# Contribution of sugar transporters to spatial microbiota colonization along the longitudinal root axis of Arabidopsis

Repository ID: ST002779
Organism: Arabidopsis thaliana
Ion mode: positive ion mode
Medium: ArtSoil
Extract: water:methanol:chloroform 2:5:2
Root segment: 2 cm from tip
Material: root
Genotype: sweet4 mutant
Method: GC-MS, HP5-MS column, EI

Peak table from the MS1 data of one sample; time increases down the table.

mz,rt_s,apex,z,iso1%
68.0,1266,1.4e3,-,-
111.1,1267,6.9e3,-,-
71.1,1267,6.1e3,-,-
113.0,1267,3.5e3,-,-
139.1,1267,3.4e3,-,-
109.1,1267,3.4e3,-,-
172.0,1267,2.5e3,-,-
123.0,1267,2.3e3,-,-
231.1,1267,1.9e3,-,-
171.0,1267,1.7e3,-,-
201.1,1267,1.2e4,1,18
129.0,1267,7.4e3,-,-
83.0,1267,6.8e3,-,-
97.1,1267,6.7e3,-,-
117.0,1267,6.6e3,-,-
213.1,1267,6.3e3,1,22
357.3,1267,5.7e3,1,31
247.1,1267,5.4e3,1,19
85.1,1267,5.2e3,-,-
95.1,1267,5.1e3,-,-
98.1,1267,5.0e3,-,-
145.0,1267,4.8e3,-,-
159.0,1267,4.5e3,1,15
70.1,1267,4.1e3,-,-
84.0,1267,3.6e3,-,-
82.0,1267,3.5e3,-,-
143.1,1267,3.4e3,-,-
112.0,1267,3.3e3,-,-
99.0,1267,3.1e3,-,-
157.0,1267,3.0e3,-,-
156.0,1267,2.9e3,-,-
246.1,1267,2.9e3,-,-
229.1,1267,2.7e3,-,-
169.1,1267,2.3e3,-,-
266.1,1267,2.1e3,-,-
228.1,1267,2.0e3,-,-
170.1,1267,2.0e3,-,-
173.0,1267,2.0e3,-,-
154.1,1267,1.8e3,-,-
137.1,1267,1.6e3,-,-
395.3,1267,1.6e3,1,20
288.1,1267,1.3e3,-,-
341.2,1267,8.8e3,1,28
325.2,1267,2.1e3,1,34
215.1,1267,2.1e3,-,-
497.4,1267,1.9e3,1,37
185.0,1267,1.8e3,-,-
146.1,1267,1.6e3,-,-
138.0,1267,1.4e3,-,-
198.0,1267,1.4e3,-,-
361.1,1269,1.7e3,1,38
117.0,1271,8.8e3,1,17
70.1,1271,5.5e3,-,-
109.1,1271,4.3e3,-,-
170.1,1271,2.6e3,-,-
138.0,1271,2.2e3,-,-
68.0,1271,1.9e3,-,-
184.1,1271,1.7e3,-,-
230.0,1271,1.6e3,-,-
243.0,1271,1.6e3,-,-
114.0,1271,1.5e3,-,-
121.0,1271,1.5e3,-,-
93.0,1271,1.4e3,-,-
341.3,1271,1.2e4,1,28
129.0,1271,9.2e3,-,-
97.1,1271,8.4e3,-,-
83.1,1271,8.2e3,-,-
213.1,1271,7.3e3,1,21
145.0,1271,7.2e3,-,-
159.1,1271,7.0e3,1,19
98.0,1271,7.0e3,-,-
247.1,1271,6.8e3,1,25
85.1,1271,6.6e3,-,-
95.1,1271,5.8e3,-,-
143.0,1271,5.2e3,-,-
139.1,1271,4.8e3,-,-
113.1,1271,4.7e3,-,-
246.1,1271,4.4e3,-,-
84.1,1271,4.4e3,-,-
82.0,1271,4.1e3,-,-
91.0,1271,3.8e3,-,-
228.1,1271,3.7e3,-,-
171.0,1271,3.5e3,-,-
123.1,1271,3.4e3,-,-
130.0,1271,3.3e3,-,-
67.0,1271,3.2e3,-,-
157.0,1271,3.2e3,-,-
215.1,1271,2.9e3,-,-
497.4,1271,2.7e3,1,32
137.1,1271,2.2e3,-,-
356.2,1271,2.1e3,-,-
146.0,1271,2.1e3,-,-
110.0,1271,1.9e3,-,-
128.0,1271,1.7e3,-,-
198.0,1271,1.5e3,-,-
357.3,1272,9.0e3,1,30
71.1,1272,8.6e3,-,-
112.1,1272,5.3e3,-,-
169.1,1272,4.4e3,-,-
81.1,1272,4.3e3,-,-
231.1,1272,4.0e3,-,-
229.1,1272,3.9e3,-,-
173.0,1272,3.6e3,-,-
172.0,1272,3.2e3,-,-
266.2,1272,3.0e3,-,-
249.1,1272,2.7e3,-,-
116.0,1272,2.3e3,-,-
257.1,1272,1.9e3,-,-
232.0,1272,1.3e3,-,-
325.2,1272,2.7e3,1,36
125.1,1272,2.2e3,-,-
140.0,1272,1.5e3,-,-
154.0,1272,2.5e3,-,-
156.0,1272,4.3e3,-,-
99.1,1272,3.5e3,-,-
111.1,1273,1.0e4,-,-
132.0,1273,5.6e3,-,-
395.3,1273,2.4e3,1,35
151.1,1273,1.9e3,-,-
141.0,1273,1.7e3,-,-
185.1,1273,8.7e3,1,19
324.2,1273,2.5e3,-,-
414.3,1273,2.3e3,1,39
155.1,1273,1.6e3,-,-
332.1,1280,1.4e3,-,-
206.1,1287,1.4e3,-,-
279.0,1288,2.1e3,-,-
268.0,1288,2.1e3,-,-
295.1,1288,1.1e4,1,29
503.2,1288,7.7e3,1,53
431.1,1288,6.7e3,1,32
267.0,1288,6.3e3,-,-
369.1,1288,5.3e3,1,38
415.1,1288,3.4e3,1,41
401.0,1288,3.4e3,-,-
325.0,1288,2.8e3,1,33
339.0,1288,1.6e3,-,-
403.0,1288,1.5e3,-,-
399.0,1288,1.5e3,1,36
341.0,1288,9.3e3,1,37
265.0,1288,3.2e3,-,-
505.1,1288,3.0e3,1,39
145.0,1288,1.8e3,-,-
401.9,1288,1.7e3,-,-
197.0,1297,6.0e3,1,21
206.0,1297,2.3e3,-,-
103.0,1297,8.8e3,-,-
219.1,1297,4.0e3,1,24
265.0,1297,3.2e3,-,-
189.0,1297,2.1e3,-,-
273.1,1297,1.6e3,-,-
345.1,1297,1.5e3,-,-
216.1,1297,1.3e3,-,-
289.1,1297,6.5e3,1,29
305.1,1297,6.0e3,-,-
205.1,1297,5.9e3,-,-
230.1,1297,4.4e3,-,-
293.1,1297,3.5e3,1,34
231.1,1297,3.1e3,-,-
233.0,1297,3.0e3,1,21
169.1,1297,2.9e3,-,-
306.1,1297,2.4e3,-,-
259.1,1297,2.4e3,1,30
243.0,1297,2.3e3,-,-
157.0,1297,2.2e3,-,-
203.0,1297,2.2e3,-,-
291.1,1297,2.0e3,-,-
271.0,1297,1.8e3,-,-
246.1,1297,1.5e3,-,-
160.9,1297,1.5e3,-,-
171.0,1297,1.5e3,-,-
232.0,1297,1.4e3,-,-
190.0,1297,1.3e3,-,-
218.1,1298,9.4e3,-,-
318.1,1298,9.3e3,-,-
433.2,1298,6.9e3,1,32
319.1,1298,4.4e3,-,-
343.1,1298,2.8e3,-,-
143.0,1298,2.3e3,-,-
320.1,1298,2.1e3,-,-
199.0,1298,1.9e3,-,-
593.3,1298,1.7e3,-,-
344.1,1298,1.6e3,-,-
245.1,1298,1.4e3,-,-
569.3,1298,1.4e3,1,55
295.0,1310,1.5e3,-,-
357.0,1315,1.6e3,1,29
201.0,1316,1.5e3,-,-
157.0,1316,2.5e3,-,-
231.0,1316,2.1e3,-,-
155.1,1316,1.8e3,-,-
293.1,1316,1.7e3,-,-
129.0,1317,1.1e4,-,-
169.1,1317,8.5e3,1,18
271.1,1317,7.5e3,1,24
243.1,1317,6.7e3,-,-
450.2,1317,5.1e3,1,47
319.1,1317,3.2e3,-,-
309.1,1317,3.0e3,-,-
232.0,1317,2.8e3,-,-
229.0,1317,2.2e3,-,-
245.1,1317,2.1e3,-,-
89.0,1317,2.1e3,-,-
244.1,1317,2.0e3,-,-
235.0,1317,1.7e3,-,-
236.0,1317,1.6e3,-,-
294.0,1317,1.5e3,-,-
104.0,1317,1.7e3,-,-
82.0,1318,1.6e3,-,-
117.0,1318,5.6e3,-,-
116.0,1318,1.8e3,-,-
161.0,1319,2.0e3,-,-
143.0,1319,2.8e3,-,-
203.1,1319,2.6e3,-,-
129.0,1319,1.2e4,-,-
103.0,1319,9.9e3,-,-
361.2,1319,9.6e3,1,40
218.1,1319,9.1e3,-,-
305.1,1319,6.7e3,-,-
265.1,1319,5.7e3,1,29
319.1,1319,5.6e3,1,34
219.1,1319,5.4e3,1,27
243.1,1319,3.9e3,-,-
189.0,1319,3.7e3,-,-
306.1,1319,2.6e3,-,-
233.0,1319,1.6e3,-,-
245.0,1319,1.5e3,-,-
175.0,1319,1.3e3,-,-
230.1,1320,7.3e3,-,-
318.2,1320,6.7e3,-,-
433.2,1320,6.1e3,1,46
231.1,1320,3.7e3,-,-
291.1,1320,2.3e3,-,-
190.0,1320,1.9e3,-,-
332.0,1320,1.9e3,-,-
345.1,1320,1.8e3,-,-
344.1,1320,1.5e3,-,-
215.1,1320,1.5e3,-,-
293.1,1320,3.9e3,-,-
523.3,1320,1.6e3,1,49
307.1,1320,1.9e3,-,-
232.0,1328,1.3e3,-,-
361.2,1328,6.2e3,1,36
319.1,1328,1.6e3,-,-
371.1,1328,1.3e3,-,-
451.1,1328,1.3e3,1,40
341.0,1329,1.0e4,1,37
354.2,1329,9.6e3,-,-
283.0,1329,6.9e3,1,23
505.1,1329,3.0e3,-,-
271.1,1329,2.4e3,-,-
324.9,1329,2.3e3,-,-
450.2,1329,2.1e3,-,-
403.0,1329,1.6e3,1,36
295.1,1329,1.1e4,1,33
431.1,1329,6.8e3,1,28
401.0,1329,3.2e3,1,42
339.0,1329,2.4e3,-,-
370.1,1329,2.3e3,-,-
327.9,1329,2.1e3,-,-
399.0,1329,1.5e3,-,-
430.1,1329,1.0e4,-,-
282.0,1329,1.0e4,-,-
503.2,1329,8.2e3,1,44
267.0,1329,6.8e3,1,29
369.1,1329,5.4e3,-,-
415.0,1329,3.5e3,1,40
145.0,1329,2.1e3,-,-
279.0,1329,2.0e3,-,-
417.0,1329,1.4e3,-,-
183.0,1330,1.5e3,-,-
169.0,1331,7.5e3,1,19
299.0,1331,3.5e3,-,-
300.0,1331,1.3e3,-,-
315.1,1331,8.1e3,1,27
230.1,1331,4.6e3,-,-
243.0,1331,3.0e3,-,-
258.0,1331,2.8e3,-,-
231.0,1331,2.2e3,-,-
346.0,1331,1.8e3,-,-
236.0,1331,1.5e3,-,-
257.1,1333,1.6e3,-,-
315.1,1343,2.1e3,-,-
146.0,1345,1.4e3,-,-
295.0,1353,1.4e3,-,-
219.0,1360,2.8e3,-,-
119.0,1360,6.6e3,-,-
134.0,1360,5.6e3,-,-
220.0,1360,1.4e3,-,-
171.0,1360,1.3e3,-,-
177.9,1360,1.4e3,-,-
236.0,1361,1.7e3,-,-
190.1,1361,1.7e3,-,-
169.0,1364,2.4e3,-,-
264.0,1364,1.7e3,-,-
361.2,1365,3.5e3,1,39
271.0,1365,1.7e3,-,-
243.0,1365,1.6e3,-,-
232.0,1371,1.7e3,-,-
211.0,1371,1.5e3,-,-
299.0,1372,2.7e3,-,-
295.1,1372,7.5e3,1,32
401.0,1372,2.6e3,1,41
503.1,1372,4.9e3,1,45
415.0,1372,2.4e3,1,42
505.1,1372,1.9e3,1,36
205.9,1372,1.4e3,-,-
279.0,1372,1.4e3,-,-
341.0,1372,7.7e3,1,36
357.1,1372,5.1e3,1,29
369.1,1372,3.6e3,1,37
324.9,1372,1.7e3,-,-
145.0,1372,1.5e3,-,-
356.1,1373,8.3e3,-,-
371.0,1373,1.4e3,-,-
67.0,1376,2.7e3,-,-
487.1,1382,2.5e3,1,50
297.1,1383,1.1e4,1,34
239.0,1391,1.5e3,-,-
297.1,1392,4.2e3,1,25
232.0,1392,2.2e3,-,-
67.0,1396,2.4e3,-,-
118.0,1399,1.3e3,-,-
155.0,1399,2.6e3,-,-
289.2,1399,1.6e3,1,30
206.1,1399,1.4e3,-,-
94.0,1399,1.3e3,-,-
95.1,1399,8.1e3,-,-
367.3,1399,7.0e3,1,32
81.1,1399,6.3e3,-,-
107.1,1399,5.7e3,-,-
109.1,1399,5.4e3,-,-
143.0,1399,4.5e3,-,-
130.0,1399,4.4e3,-,-
93.0,1399,4.0e3,-,-
120.1,1399,3.5e3,-,-
203.1,1399,2.5e3,-,-
125.0,1399,2.3e3,-,-
137.0,1399,2.2e3,-,-
151.1,1399,2.1e3,-,-
122.0,1399,1.6e3,-,-
162.0,1399,1.5e3,-,-
119.0,1399,7.6e3,-,-
121.1,1399,7.1e3,-,-
255.1,1399,6.2e3,1,26
97.0,1399,5.8e3,-,-
472.4,1399,5.6e3,1,47
342.2,1399,4.7e3,-,-
161.1,1399,4.4e3,-,-
160.1,1399,3.9e3,-,-
111.1,1399,3.4e3,-,-
157.0,1399,3.2e3,-,-
146.1,1399,2.9e3,-,-
233.1,1399,2.1e3,-,-
169.0,1399,2.1e3,-,-
457.4,1399,2.0e3,1,46
136.0,1399,1.8e3,-,-
110.0,1399,1.7e3,-,-
199.1,1399,1.6e3,-,-
144.0,1399,1.6e3,-,-
171.0,1399,1.6e3,-,-
185.0,1399,1.5e3,-,-
187.0,1399,1.4e3,-,-
145.1,1399,6.2e3,-,-
105.0,1399,5.9e3,-,-
71.1,1399,5.1e3,-,-
163.0,1399,5.0e3,-,-
261.2,1399,3.6e3,-,-
123.1,1399,3.4e3,-,-
173.1,1399,3.2e3,-,-
175.1,1399,2.3e3,-,-
158.1,1399,2.0e3,-,-
108.0,1399,1.9e3,-,-
247.1,1399,1.7e3,-,-
229.1,1399,1.6e3,-,-
273.2,1399,1.6e3,-,-
164.0,1399,1.5e3,-,-
245.1,1399,1.5e3,-,-
159.1,1400,5.0e3,-,-
257.1,1400,4.3e3,-,-
232.1,1400,3.4e3,-,-
213.1,1400,3.4e3,-,-
189.0,1400,2.5e3,-,-
215.1,1400,2.3e3,-,-
219.1,1400,2.3e3,-,-
259.1,1400,2.1e3,-,-
201.1,1400,1.9e3,-,-
231.0,1400,1.3e3,-,-
258.1,1400,3.9e3,-,-
361.1,1400,2.5e3,-,-
243.0,1400,1.8e3,-,-
362.1,1400,1.3e3,-,-
295.0,1403,1.4e3,-,-
239.1,1404,2.6e3,-,-
239.1,1410,2.5e3,-,-
145.1,1411,7.3e3,-,-
107.1,1411,5.8e3,-,-
93.0,1411,5.1e3,-,-
158.0,1411,2.9e3,-,-
271.2,1411,2.5e3,-,-
